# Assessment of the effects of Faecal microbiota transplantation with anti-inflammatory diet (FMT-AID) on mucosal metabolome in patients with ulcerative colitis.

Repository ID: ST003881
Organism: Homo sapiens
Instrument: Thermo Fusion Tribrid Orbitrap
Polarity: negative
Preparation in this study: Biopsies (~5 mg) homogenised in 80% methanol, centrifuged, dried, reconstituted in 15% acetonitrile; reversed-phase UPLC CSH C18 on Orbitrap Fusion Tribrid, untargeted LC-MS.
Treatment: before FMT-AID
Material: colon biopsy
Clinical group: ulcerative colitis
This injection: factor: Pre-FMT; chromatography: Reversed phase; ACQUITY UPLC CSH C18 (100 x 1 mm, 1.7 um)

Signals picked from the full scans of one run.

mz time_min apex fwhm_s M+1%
116.942 8.61 8.6e3 169 -
193.952 8.61 8.3e3 12 -
642.297 8.64 6.5e4 7 40
91.013 8.64 5.1e4 18 -
716.363 8.64 5.1e4 7 35
185.082 8.64 3.3e4 48 -
515.153 8.64 3.2e4 78 24
173.118 8.64 2.8e4 9 -
266.018 8.64 1.6e4 91 -
273.135 8.64 1.3e4 21 -
268.955 8.64 1.1e4 50 -
311.935 8.64 8.6e3 27 -
114.019 8.64 8.1e3 27 -
195.030 8.64 7.8e3 32 -
248.073 8.64 7.7e3 44 -
319.167 8.67 3.9e4 20 -
671.309 8.67 3.8e4 9 -
301.035 8.67 2.0e4 7 -
294.954 8.67 1.8e4 55 -
604.300 8.67 1.6e4 7 -
155.071 8.67 1.5e4 48 -
100.934 8.67 1.1e4 12 -
299.924 8.67 1.1e4 30 -
458.862 8.67 9.5e3 41 -
576.864 8.67 9.0e3 23 -
205.087 8.67 8.7e3 23 -
267.072 8.67 8.2e3 16 -
181.087 8.67 7.9e3 16 -
398.887 8.67 7.7e3 28 -
223.046 8.67 6.5e3 7 -
152.035 8.70 4.9e4 43 -
267.044 8.70 4.9e4 100 -
232.561 8.70 3.6e4 80 -
195.066 8.70 1.7e4 25 -
241.108 8.70 1.5e4 16 -
182.075 8.70 1.4e4 427 -
202.072 8.70 1.2e4 240 -
253.919 8.70 1.2e4 187 -
397.061 8.70 1.2e4 23 -
223.028 8.70 1.2e4 7 -
237.062 8.70 1.0e4 276 -
181.014 8.70 9.4e3 66 -
156.030 8.70 8.8e3 18 -
159.979 8.70 8.0e3 43 -
99.045 8.70 7.7e3 12 -
379.922 8.70 7.1e3 12 -
112.040 8.70 6.7e3 11 -
159.103 8.72 1.0e5 9 -
178.051 8.72 3.3e4 12 -
362.219 8.72 3.1e4 7 -
440.889 8.72 2.5e4 48 -
239.093 8.72 1.5e4 28 -
394.891 8.72 1.4e4 50 -
407.208 8.72 1.3e4 7 -
248.078 8.72 1.0e4 229 -
328.890 8.72 9.1e3 25 -
249.964 8.72 7.9e3 18 -
258.171 8.75 8.2e4 7 -
102.957 8.75 5.6e4 53 -
452.923 8.75 1.9e4 43 -
244.972 8.75 1.9e4 60 -
345.156 8.75 1.1e4 7 -
149.045 8.75 1.1e4 400 -
117.925 8.75 9.9e3 78 -
266.538 8.75 9.7e3 43 -
453.272 8.75 9.5e3 7 -
207.968 8.75 9.0e3 34 -
174.961 8.75 7.8e3 34 -
190.928 8.78 9.9e4 93 -
163.040 8.78 7.4e4 94 12
207.066 8.78 3.8e4 9 -
514.893 8.78 1.8e4 43 -
322.887 8.78 1.8e4 53 -
262.912 8.78 1.6e4 55 -
335.162 8.78 1.4e4 9 -
306.919 8.78 1.4e4 46 -
349.907 8.78 1.1e4 37 -
130.929 8.78 1.1e4 11 -
102.949 8.78 9.8e3 73 -
257.919 8.78 9.3e3 48 -
231.028 8.78 8.5e3 12 -
155.035 8.78 7.8e3 30 -
130.947 8.78 6.9e3 18 -
405.192 8.81 9.4e4 7 -
378.919 8.81 8.1e4 48 -
172.991 8.81 5.9e4 85 -
146.938 8.81 4.5e4 89 -
285.041 8.81 4.1e4 18 -
372.902 8.81 3.2e4 50 -
289.156 8.81 2.1e4 9 -
301.072 8.81 2.0e4 7 -
185.038 8.81 2.0e4 92 -
379.188 8.81 1.6e4 9 -
368.890 8.81 1.1e4 36 -
188.933 8.81 8.0e3 36 -
269.046 8.84 1.1e5 7 -
90.994 8.84 4.0e4 41 -
446.906 8.84 3.5e4 44 -
243.033 8.84 2.5e4 85 -
265.108 8.84 2.5e4 11 -
